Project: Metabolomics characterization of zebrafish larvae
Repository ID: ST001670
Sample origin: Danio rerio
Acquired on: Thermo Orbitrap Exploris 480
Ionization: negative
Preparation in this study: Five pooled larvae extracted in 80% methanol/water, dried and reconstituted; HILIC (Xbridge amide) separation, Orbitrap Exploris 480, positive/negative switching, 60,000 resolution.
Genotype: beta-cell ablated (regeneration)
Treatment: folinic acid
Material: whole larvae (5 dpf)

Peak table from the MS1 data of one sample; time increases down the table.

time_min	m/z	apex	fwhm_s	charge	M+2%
2.11	797.559	8.6e4	8	-	-
2.11	466.227	8.5e4	10	-	-
2.11	188.039	7.9e4	4	-	-
2.13	137.024	4.4e5	6	-	-
2.13	233.155	3.9e5	6	-	-
2.13	423.221	1.5e5	5	-	-
2.13	241.087	7.3e4	5	-	-
2.13	257.212	5.7e4	9	-	-
2.14	364.216	6.0e5	8	1	-
2.14	265.131	4.0e5	6	-	-
2.14	449.150	3.5e5	6	-	-
2.14	527.268	2.9e5	7	1	-
2.14	341.160	2.8e5	5	-	-
2.14	266.123	1.8e5	5	-	-
2.14	236.078	1.6e5	5	-	-
2.14	159.066	1.5e5	6	-	-
2.14	260.096	1.5e5	6	-	-
2.14	236.060	1.4e5	6	-	-
2.14	332.154	1.4e5	8	-	-
2.14	263.165	1.3e5	6	-	-
2.14	269.139	1.2e5	11	-	-
2.14	362.106	1.1e5	6	-	-
2.14	470.222	6.8e4	7	-	-
2.14	115.077	6.6e4	3	-	-
2.14	149.994	6.4e4	17	-	-
2.14	311.151	6.2e4	8	-	-
2.15	224.541	3.2e5	6	-	-
2.15	256.029	2.6e5	6	-	-
2.15	296.096	2.4e5	5	-	-
2.15	271.155	1.9e5	4	-	-
2.15	223.570	1.8e5	6	-	-
2.15	223.134	1.7e5	5	-	-
2.15	360.185	1.5e5	8	-	-
2.15	239.108	1.5e5	4	-	-
2.15	315.233	1.1e5	6	-	-
2.15	243.197	9.1e4	11	-	-
2.15	247.170	8.5e4	13	-	-
2.15	270.080	7.1e4	11	-	-
2.15	77.015	6.9e4	20	-	-
2.15	473.312	6.1e4	3	-	-
